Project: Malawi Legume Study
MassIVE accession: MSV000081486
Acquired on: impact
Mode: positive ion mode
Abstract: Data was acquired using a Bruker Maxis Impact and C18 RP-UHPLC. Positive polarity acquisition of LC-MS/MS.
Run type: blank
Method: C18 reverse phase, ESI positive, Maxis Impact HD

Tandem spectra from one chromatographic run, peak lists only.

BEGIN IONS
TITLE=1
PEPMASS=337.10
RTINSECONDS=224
337.10 100
337.23 10
331.22 7
337.06 6
220.51 6
219.51 6
250.94 4
305.19 4
314.21 4
310.96 4
331.05 4
262.96 4
283.08 4
275.05 3
199.17 3
289.11 3
144.56 3
194.92 3
230.91 3
142.20 3
201.05 3
294.07 3
END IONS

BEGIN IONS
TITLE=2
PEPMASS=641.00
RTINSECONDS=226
641.01 100
602.02 52
637.97 14
603.02 10
328.50 8
593.93 8
512.88 7
583.52 7
461.01 7
327.50 7
621.86 7
235.58 7
136.01 7
395.94 7
552.44 7
298.23 6
308.49 6
354.94 6
288.49 6
354.00 6
551.98 6
514.96 6
END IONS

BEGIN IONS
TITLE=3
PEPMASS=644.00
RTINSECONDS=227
644.01 100
641.00 24
602.02 9
642.01 4
641.49 3
540.00 3
603.02 2
542.06 2
290.93 2
621.09 2
324.94 2
402.92 2
318.51 2
501.99 2
640.89 2
291.94 1
641.12 1
233.98 1
400.35 1
347.51 1
561.38 1
432.18 1
END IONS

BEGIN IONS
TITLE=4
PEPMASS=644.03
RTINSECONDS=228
644.01 100
641.00 17
602.02 10
641.51 7
643.93 5
622.04 3
270.92 3
631.00 3
617.97 3
603.00 3
642.04 3
498.00 3
603.04 3
301.95 2
595.30 2
532.61 2
582.03 2
318.59 2
542.01 2
199.97 2
202.04 2
518.00 2
END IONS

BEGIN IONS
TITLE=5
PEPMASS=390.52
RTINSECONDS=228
348.50 100
357.50 74
369.01 30
297.49 24
360.01 23
318.49 17
331.95 17
338.50 17
307.49 16
358.01 16
317.49 14
377.54 14
353.25 13
182.75 13
247.93 11
288.93 11
349.01 11
133.97 11
217.01 10
246.97 10
348.39 10
349.08 10
END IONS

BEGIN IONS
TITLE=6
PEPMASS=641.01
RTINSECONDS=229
641.00 100
602.03 52
331.96 12
398.02 11
216.96 9
274.12 8
524.95 8
568.30 8
599.03 8
310.93 8
253.48 7
457.10 7
489.50 7
433.87 7
389.96 7
639.25 7
306.49 6
465.65 6
571.24 6
137.00 6
244.92 6
309.95 6
END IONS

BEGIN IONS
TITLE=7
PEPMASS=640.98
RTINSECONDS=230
641.01 100
602.02 52
542.00 23
317.48 16
289.49 14
373.97 12
535.00 12
288.93 11
557.01 11
562.02 11
254.10 10
516.05 10
595.42 10
121.10 10
224.03 10
538.01 9
540.01 9
603.01 9
451.45 9
578.37 9
318.99 9
421.95 8
END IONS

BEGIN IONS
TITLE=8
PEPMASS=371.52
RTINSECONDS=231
348.50 100
357.51 86
338.50 38
337.50 28
297.48 27
347.50 23
247.94 14
307.49 13
328.49 13
317.50 11
318.50 10
327.49 10
297.99 10
348.46 9
204.97 8
243.94 8
339.00 7
358.01 7
185.94 7
349.00 6
288.48 6
317.00 6
END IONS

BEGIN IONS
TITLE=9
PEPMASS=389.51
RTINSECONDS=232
348.50 100
338.50 44
357.51 36
308.49 19
347.50 19
337.51 18
360.00 14
306.50 13
317.50 12
243.93 11
331.24 11
293.97 10
352.54 10
369.01 10
246.92 9
247.93 9
298.98 9
348.74 9
366.52 9
135.01 8
157.00 8
349.00 8
END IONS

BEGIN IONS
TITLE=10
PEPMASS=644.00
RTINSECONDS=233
644.01 100
641.00 16
602.02 7
641.51 5
603.02 4
622.91 3
455.98 3
643.93 3
333.95 2
455.76 2
621.05 2
247.93 2
463.88 2
563.34 2
641.32 2
337.01 2
476.99 2
542.02 2
623.14 2
622.02 2
637.97 2
117.96 2
END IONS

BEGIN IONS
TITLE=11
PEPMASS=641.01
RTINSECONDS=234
641.01 100
602.02 43
542.01 13
622.04 10
265.94 9
518.00 9
637.98 9
260.96 9
253.92 9
267.37 9
273.10 9
603.03 9
554.37 8
602.08 8
626.06 8
315.53 7
641.35 7
622.14 7
562.03 7
631.04 7
182.98 7
452.59 7
END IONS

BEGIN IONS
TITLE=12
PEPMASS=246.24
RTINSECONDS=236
246.24 100
138.91 11
175.02 6
212.95 5
240.97 5
218.04 5
197.00 5
206.10 5
224.45 5
179.01 5
230.15 4
239.10 4
88.07 4
202.21 4
236.96 4
82.93 4
243.09 4
226.96 4
246.09 3
228.23 3
228.26 3
237.06 3
END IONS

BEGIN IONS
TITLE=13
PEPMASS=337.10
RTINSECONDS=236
337.10 100
337.22 15
332.94 7
153.09 7
162.00 6
244.01 6
326.97 6
173.03 6
331.22 5
306.09 4
323.21 4
145.12 4
219.05 4
283.10 4
337.04 4
335.12 4
335.54 4
297.91 3
314.87 3
315.20 3
144.09 3
220.05 3
END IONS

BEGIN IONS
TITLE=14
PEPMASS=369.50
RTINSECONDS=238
357.51 100
348.50 96
338.50 46
347.50 45
307.49 32
276.48 32
297.49 25
337.50 23
327.50 22
285.49 16
349.00 15
328.49 15
247.93 14
306.49 13
288.48 11
274.93 9
338.58 9
366.51 9
356.52 8
234.96 8
339.00 8
212.91 7
END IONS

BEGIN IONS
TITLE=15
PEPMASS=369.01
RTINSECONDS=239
348.50 100
357.50 100
338.50 45
337.50 21
347.50 16
297.49 15
339.50 14
348.46 9
247.93 8
357.99 8
339.00 8
271.93 8
306.48 8
317.50 8
360.52 7
340.00 7
349.01 7
331.96 7
357.70 7
327.50 6
313.94 6
306.99 6
END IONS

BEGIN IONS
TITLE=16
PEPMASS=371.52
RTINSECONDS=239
348.50 100
357.51 91
347.50 48
338.50 31
337.50 24
297.48 22
328.50 18
358.01 16
327.50 12
306.49 11
339.01 10
349.01 10
298.49 9
229.92 7
288.48 7
338.01 7
276.48 7
276.98 6
349.51 6
254.93 6
339.49 6
348.73 6
END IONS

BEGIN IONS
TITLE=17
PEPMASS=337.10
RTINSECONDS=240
337.10 100
337.25 12
307.90 6
270.50 5
331.66 5
277.17 5
249.96 4
323.27 4
306.02 4
137.51 4
250.94 4
285.99 4
288.10 4
337.01 4
134.99 4
204.53 4
324.45 4
161.00 4
294.97 4
233.07 3
297.10 3
293.05 3
END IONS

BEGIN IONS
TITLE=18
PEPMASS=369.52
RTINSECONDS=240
357.50 100
348.50 84
338.50 54
347.50 42
297.49 36
337.50 32
328.50 29
327.50 22
276.49 20
338.00 19
247.93 18
349.00 16
317.49 16
307.49 13
339.72 12
288.94 11
288.49 10
353.96 9
329.95 8
245.94 8
277.10 8
366.52 8
END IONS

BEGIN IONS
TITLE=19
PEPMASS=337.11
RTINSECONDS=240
337.10 100
337.24 8
198.97 8
273.05 7
337.16 6
295.50 6
157.04 6
180.98 6
321.90 6
335.16 6
231.09 5
284.62 5
105.04 5
267.58 5
279.03 5
193.96 5
206.93 5
259.02 5
234.01 5
327.13 5
157.09 4
235.04 4
END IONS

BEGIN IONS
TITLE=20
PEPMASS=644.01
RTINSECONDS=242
644.01 100
641.01 18
641.50 5
602.02 4
642.00 3
427.06 2
299.56 2
437.98 2
640.96 2
643.82 2
247.93 2
455.99 2
238.93 2
308.49 2
373.24 2
435.18 2
461.41 2
508.94 2
526.22 2
244.92 2
324.87 2
582.01 2
END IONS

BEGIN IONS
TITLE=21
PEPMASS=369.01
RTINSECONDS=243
348.50 100
357.50 68
347.50 49
338.50 47
349.00 28
276.48 23
297.49 20
307.49 17
317.49 17
327.49 15
246.92 13
366.50 12
358.51 10
328.50 9
369.30 9
308.49 8
339.00 8
215.08 8
205.97 7
247.93 7
313.94 7
337.49 7
END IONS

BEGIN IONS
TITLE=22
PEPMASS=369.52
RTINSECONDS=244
348.50 100
357.50 83
338.50 70
358.01 30
288.48 26
337.50 26
328.50 23
347.49 19
297.49 17
349.01 14
307.49 14
318.49 14
327.49 12
339.50 11
348.46 11
251.92 10
317.50 10
276.48 9
247.93 9
337.58 9
308.99 8
339.34 8
END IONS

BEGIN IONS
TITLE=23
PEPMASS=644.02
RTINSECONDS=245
644.01 100
602.02 24
641.01 22
641.49 12
393.97 6
642.02 5
518.95 4
582.01 4
581.97 4
508.03 3
247.93 3
440.01 3
479.01 3
613.93 3
633.32 3
257.34 3
337.49 3
553.85 3
226.95 3
255.52 3
373.11 3
386.09 3
END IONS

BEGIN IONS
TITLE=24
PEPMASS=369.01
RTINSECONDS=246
348.50 100
357.51 100
347.50 33
337.49 32
306.49 31
297.49 29
247.93 18
349.00 18
338.49 17
317.49 14
298.49 14
369.30 13
318.50 12
118.69 12
328.50 12
307.50 12
245.92 10
339.50 10
308.50 9
327.56 9
226.97 9
140.07 9
END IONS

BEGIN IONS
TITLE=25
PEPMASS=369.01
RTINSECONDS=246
348.50 100
357.50 59
347.51 31
338.50 20
297.49 17
317.50 13
337.50 13
313.95 11
276.49 11
265.94 9
360.01 8
286.49 7
358.00 7
247.93 7
285.97 7
328.50 6
369.02 6
369.35 6
307.49 6
360.04 6
348.70 6
316.50 5
END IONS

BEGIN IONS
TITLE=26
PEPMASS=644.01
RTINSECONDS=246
644.01 100
602.03 19
641.00 17
582.01 7
643.90 7
226.89 4
317.49 4
307.49 4
149.00 4
554.68 4
641.51 4
564.44 4
643.86 4
247.93 4
335.04 4
337.50 4
522.62 4
622.02 4
641.96 4
402.62 4
574.95 4
213.08 4
END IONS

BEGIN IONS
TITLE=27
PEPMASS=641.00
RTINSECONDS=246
641.00 100
602.02 50
569.44 25
637.99 25
582.02 22
597.96 20
590.11 20
601.57 19
623.04 19
331.01 18
336.49 18
540.00 17
363.08 16
108.61 16
313.45 16
466.83 15
581.49 15
221.04 14
608.35 13
138.99 13
287.94 13
289.91 13
END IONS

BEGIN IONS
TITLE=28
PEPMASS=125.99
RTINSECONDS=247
84.96 100
102.97 41
126.05 15
120.98 14
126.09 11
99.01 10
98.53 7
85.96 6
108.05 6
END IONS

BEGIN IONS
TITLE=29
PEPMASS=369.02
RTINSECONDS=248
348.50 100
347.50 95
357.50 77
297.49 73
338.50 62
337.50 33
349.00 30
348.46 19
326.50 18
327.49 16
307.49 16
328.50 16
355.95 14
297.99 13
229.92 13
329.49 13
306.49 12
317.49 12
247.93 11
348.01 11
117.10 11
246.47 11
END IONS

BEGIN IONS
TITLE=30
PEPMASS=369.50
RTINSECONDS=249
357.51 100
348.50 87
338.50 76
347.50 56
337.50 35
328.49 26
349.00 26
297.48 26
307.49 25
247.93 19
327.50 18
357.47 17
276.48 15
347.99 15
338.65 14
316.49 13
288.48 13
306.49 11
338.00 11
348.71 11
267.48 10
339.47 9
END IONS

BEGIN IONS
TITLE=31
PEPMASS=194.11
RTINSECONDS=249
194.12 100
135.04 51
194.09 14
85.92 10
175.10 10
170.97 9
122.02 9
107.07 8
176.48 8
152.97 7
169.04 7
189.07 7
189.93 7
134.02 6
140.98 5
188.95 5
END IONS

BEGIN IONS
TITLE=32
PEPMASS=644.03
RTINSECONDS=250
644.01 100
641.01 27
602.03 7
641.51 6
622.03 4
582.00 4
518.01 3
365.09 2
500.02 2
505.17 2
274.93 2
619.36 2
279.47 2
603.04 2
636.62 2
308.48 2
477.99 2
595.25 2
602.91 2
203.96 2
598.91 2
605.05 2
END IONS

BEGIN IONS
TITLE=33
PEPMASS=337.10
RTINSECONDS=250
337.10 100
219.56 11
293.03 10
175.09 7
191.02 6
332.21 6
337.23 6
168.26 6
173.01 6
312.98 5
294.96 5
313.21 4
202.90 4
245.03 4
186.92 4
270.93 4
334.97 4
313.95 4
331.21 4
335.23 4
217.06 4
295.19 3
END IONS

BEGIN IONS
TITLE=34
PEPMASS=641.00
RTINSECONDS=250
641.01 100
602.02 69
517.99 42
617.97 24
290.93 21
206.60 19
477.84 18
309.94 17
549.85 17
327.50 16
573.04 16
619.98 16
477.98 15
492.80 15
542.00 15
233.02 15
136.92 14
339.84 14
452.96 14
502.08 14
557.39 14
608.09 14
END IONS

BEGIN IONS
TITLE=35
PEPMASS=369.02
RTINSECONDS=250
348.50 100
357.51 95
338.50 65
347.50 63
297.49 39
337.50 28
308.49 19
276.48 14
286.49 14
328.49 12
327.49 11
287.97 11
288.48 10
358.00 10
369.35 10
247.94 10
307.49 9
296.49 9
348.62 9
247.97 8
288.95 8
289.22 8
END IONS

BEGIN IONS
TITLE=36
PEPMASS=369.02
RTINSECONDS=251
348.50 100
357.51 80
347.50 58
338.50 51
327.50 31
337.50 29
247.93 24
297.49 20
276.48 19
349.00 17
328.50 13
308.48 12
358.01 12
317.49 11
291.95 10
189.93 10
306.49 10
307.47 10
243.94 9
333.00 8
340.60 7
307.49 7
END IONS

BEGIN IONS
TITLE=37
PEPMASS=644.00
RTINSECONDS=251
644.01 100
641.01 32
602.02 25
603.02 11
525.02 7
641.48 6
540.01 5
637.71 5
582.01 4
145.02 4
197.03 4
285.48 4
270.93 4
290.92 4
542.78 4
594.44 4
215.07 4
311.86 4
500.18 3
475.23 3
266.88 3
406.86 3
END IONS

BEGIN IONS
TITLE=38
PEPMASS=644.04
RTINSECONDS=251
644.01 100
641.01 12
145.43 5
602.03 5
578.69 4
641.99 4
638.49 4
483.10 4
603.04 4
186.87 3
542.93 3
637.36 3
114.99 3
131.03 3
144.01 3
498.32 3
541.90 3
348.82 3
365.14 3
486.92 3
571.44 3
592.96 3
END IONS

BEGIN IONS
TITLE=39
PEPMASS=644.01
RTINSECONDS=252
644.01 100
641.00 19
602.02 10
582.01 10
270.47 5
309.56 5
389.80 5
384.95 5
362.03 5
494.60 5
607.80 5
181.08 4
581.33 4
380.89 4
435.98 4
539.01 4
603.02 4
246.93 4
362.87 4
592.87 4
637.03 4
268.02 4
END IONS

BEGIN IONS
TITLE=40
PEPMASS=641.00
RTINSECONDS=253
641.00 100
602.02 50
202.08 15
373.06 13
455.98 13
625.36 12
541.89 12
266.92 11
290.93 11
549.60 11
562.01 11
535.61 10
245.92 10
345.07 10
617.43 10
523.93 10
349.00 9
555.71 9
248.98 9
287.94 9
456.98 9
576.85 9
END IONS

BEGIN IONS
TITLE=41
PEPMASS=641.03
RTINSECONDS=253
641.00 100
602.03 77
641.23 24
548.08 19
391.17 15
333.47 15
170.99 14
514.87 14
622.03 14
629.90 14
473.95 13
476.97 13
517.98 13
389.00 13
319.50 12
328.00 12
431.07 12
247.94 12
310.99 12
388.90 12
456.53 12
191.09 11
END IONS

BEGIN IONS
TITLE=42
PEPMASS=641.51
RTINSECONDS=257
602.03 100
458.99 23
600.33 20
139.81 19
281.95 19
212.91 18
208.02 18
248.98 18
518.03 18
641.50 18
155.09 17
170.98 17
187.05 17
350.88 17
357.86 16
441.53 16
228.89 15
337.46 15
479.99 15
224.88 15
347.50 15
517.97 15
END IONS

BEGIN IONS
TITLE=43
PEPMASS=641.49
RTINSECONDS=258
602.02 100
334.96 67
327.50 60
641.51 58
641.26 48
394.16 39
337.10 38
331.96 37
216.95 33
534.71 33
393.91 31
502.00 31
567.59 31
285.07 30
287.95 30
568.61 30
223.06 28
498.07 28
515.22 28
529.43 28
582.02 28
270.03 27
END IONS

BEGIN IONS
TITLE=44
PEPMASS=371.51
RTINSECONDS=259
348.50 100
357.51 81
347.50 55
307.49 36
338.50 29
297.49 27
276.48 18
337.50 18
358.00 18
288.48 16
349.00 15
350.50 14
327.49 13
288.99 11
247.93 11
328.50 9
348.73 9
264.48 8
360.52 8
342.00 8
329.49 8
339.52 7
END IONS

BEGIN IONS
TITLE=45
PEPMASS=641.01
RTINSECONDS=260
641.00 100
602.02 73
582.02 52
390.37 19
637.98 18
631.63 18
398.02 17
267.93 16
351.93 16
231.40 15
293.04 15
518.01 15
562.01 15
583.98 15
590.99 15
99.98 15
215.06 15
350.97 15
364.98 15
536.79 15
333.03 14
365.17 14
END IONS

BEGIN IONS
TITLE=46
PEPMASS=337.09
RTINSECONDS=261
337.11 100
331.21 15
337.23 12
266.03 7
270.03 6
111.04 6
306.05 6
334.02 6
163.00 6
234.06 6
296.02 5
320.99 4
259.00 4
155.09 4
199.11 4
267.95 4
228.91 4
162.97 3
303.05 3
313.05 3
235.01 3
337.00 3
END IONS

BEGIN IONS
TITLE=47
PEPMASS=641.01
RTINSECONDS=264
641.01 100
602.02 48
259.99 13
491.73 13
596.39 13
98.00 12
495.99 11
575.28 11
387.45 10
511.65 10
192.02 9
311.57 9
312.01 9
440.27 9
558.00 9
615.55 9
426.11 9
485.04 9
640.94 9
144.96 8
185.94 8
338.12 8
END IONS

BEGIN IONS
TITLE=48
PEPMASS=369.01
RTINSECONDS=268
348.50 100
357.51 71
347.50 63
338.50 57
297.49 54
337.50 40
288.48 26
247.93 24
328.49 16
369.29 14
329.50 13
369.35 13
165.00 12
353.96 12
318.50 11
276.48 10
281.99 10
337.53 10
345.95 10
147.06 10
84.86 10
286.49 9
END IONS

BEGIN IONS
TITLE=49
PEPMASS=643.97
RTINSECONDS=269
644.01 100
641.00 16
602.02 14
643.94 7
643.88 6
360.10 5
641.50 5
618.95 4
265.00 4
336.50 4
644.10 4
182.15 3
154.93 3
247.94 3
235.09 3
213.69 3
361.89 3
394.54 3
430.00 3
245.93 3
291.94 3
494.29 3
END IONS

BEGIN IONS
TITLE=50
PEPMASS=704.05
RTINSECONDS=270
644.01 100
622.02 16
602.02 11
314.87 10
597.77 9
236.01 9
660.93 8
307.76 8
499.65 8
621.84 8
669.04 8
528.84 7
703.97 7
228.03 7
571.20 7
220.08 7
440.85 7
161.13 7
413.96 7
621.95 7
171.00 6
439.03 6
END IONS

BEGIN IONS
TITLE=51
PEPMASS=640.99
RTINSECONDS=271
641.01 100
77.56 25
602.03 25
519.54 24
603.02 23
639.41 23
582.17 20
236.23 18
455.96 18
640.93 16
317.49 16
151.03 14
442.96 14
546.94 14
145.10 14
586.33 14
593.04 14
622.92 14
539.98 13
620.09 13
215.05 13
308.49 13
END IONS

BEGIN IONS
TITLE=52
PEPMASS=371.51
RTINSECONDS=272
348.50 100
357.51 44
347.50 44
338.50 39
328.50 27
297.49 22
337.50 21
327.50 16
307.49 16
306.49 11
348.01 11
317.49 10
307.99 9
349.51 7
288.49 7
215.97 6
318.49 6
247.94 6
243.94 6
360.01 5
354.58 5
369.30 5
END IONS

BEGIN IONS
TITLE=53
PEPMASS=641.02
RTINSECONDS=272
641.00 100
602.02 39
603.02 12
256.96 12
578.33 11
129.10 10
279.48 10
338.63 10
641.33 10
185.02 10
323.79 9
395.00 9
221.93 9
504.04 9
538.02 9
571.04 9
637.97 9
197.08 8
418.98 8
557.42 8
557.88 8
599.08 8
END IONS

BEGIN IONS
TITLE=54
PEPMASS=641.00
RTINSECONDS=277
641.00 100
602.02 72
539.94 35
212.91 31
359.04 31
282.10 30
406.92 30
616.83 29
386.87 28
225.00 27
416.90 27
620.82 27
639.39 27
271.96 26
518.00 26
297.47 25
337.50 25
257.08 25
532.26 25
579.99 25
384.78 24
542.00 24
END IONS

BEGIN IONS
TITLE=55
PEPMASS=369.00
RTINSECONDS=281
348.50 100
357.51 55
347.50 42
337.50 22
338.50 22
276.48 18
297.49 17
306.48 11
339.50 11
285.48 10
328.49 9
307.49 8
318.49 8
349.00 8
308.48 8
351.97 7
367.14 7
265.94 6
288.08 6
229.92 5
346.50 5
254.92 5
END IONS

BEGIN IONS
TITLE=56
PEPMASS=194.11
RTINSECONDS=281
194.11 100
135.04 93
170.98 11
176.09 7
184.98 7
107.05 7
98.11 6
136.04 5
170.94 5
END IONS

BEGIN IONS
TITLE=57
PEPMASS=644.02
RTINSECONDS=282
644.01 100
641.01 12
602.03 6
441.97 2
196.20 2
269.02 2
319.09 2
637.96 2
493.38 2
169.05 2
246.93 2
378.21 2
556.11 2
602.93 2
603.02 2
207.05 2
581.88 2
641.50 2
308.98 2
618.08 2
625.01 2
642.15 2
END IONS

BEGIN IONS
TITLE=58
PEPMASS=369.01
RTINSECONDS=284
348.50 100
357.50 78
338.50 27
347.50 21
297.49 17
337.50 14
307.48 12
317.50 12
349.00 10
247.93 10
328.50 8
245.93 8
329.69 8
258.47 7
327.18 7
268.91 7
328.67 7
126.99 6
336.50 6
356.51 6
149.39 6
339.50 6
END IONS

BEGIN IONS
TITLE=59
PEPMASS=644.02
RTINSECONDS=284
644.01 100
641.00 23
602.02 7
643.91 3
621.99 3
348.51 3
529.28 3
505.70 3
538.99 3
538.02 3
561.97 3
362.56 3
317.92 2
509.14 2
603.55 2
360.39 2
544.25 2
170.06 2
551.22 2
299.14 2
394.78 2
397.94 2
END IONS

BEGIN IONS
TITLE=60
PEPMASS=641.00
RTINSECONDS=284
602.02 100
641.01 56
582.02 25
618.00 20
455.99 18
323.79 16
539.99 16
449.83 13
214.99 13
430.97 13
556.43 13
171.95 12
353.94 12
562.00 12
241.04 11
331.99 11
332.93 11
510.25 11
538.60 11
564.02 11
303.07 11
106.01 10
END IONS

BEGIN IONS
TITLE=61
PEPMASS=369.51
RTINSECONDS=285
347.50 100
357.51 83
348.50 75
338.50 31
328.49 29
297.49 28
337.50 27
276.48 26
317.48 21
349.00 21
298.49 21
264.49 19
307.49 17
288.48 16
308.49 16
360.01 16
289.94 15
296.49 15
327.49 15
348.00 14
290.92 13
247.93 11
END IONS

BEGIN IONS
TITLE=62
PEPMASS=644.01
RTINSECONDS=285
644.01 100
641.00 12
642.01 7
359.42 4
643.90 4
601.97 3
351.14 3
569.85 3
404.88 3
483.58 2
534.00 2
599.98 2
533.92 2
596.06 2
439.61 2
265.94 2
308.94 2
462.25 2
530.55 2
558.12 2
270.00 2
478.33 2
END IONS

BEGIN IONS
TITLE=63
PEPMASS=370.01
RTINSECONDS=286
348.50 100
347.51 65
357.51 43
338.50 27
297.49 23
307.49 19
337.50 17
212.91 16
120.98 14
247.93 14
349.00 13
298.48 13
348.01 13
358.50 12
317.49 10
265.94 10
328.50 10
318.49 9
288.48 8
267.94 8
358.01 8
286.93 8
END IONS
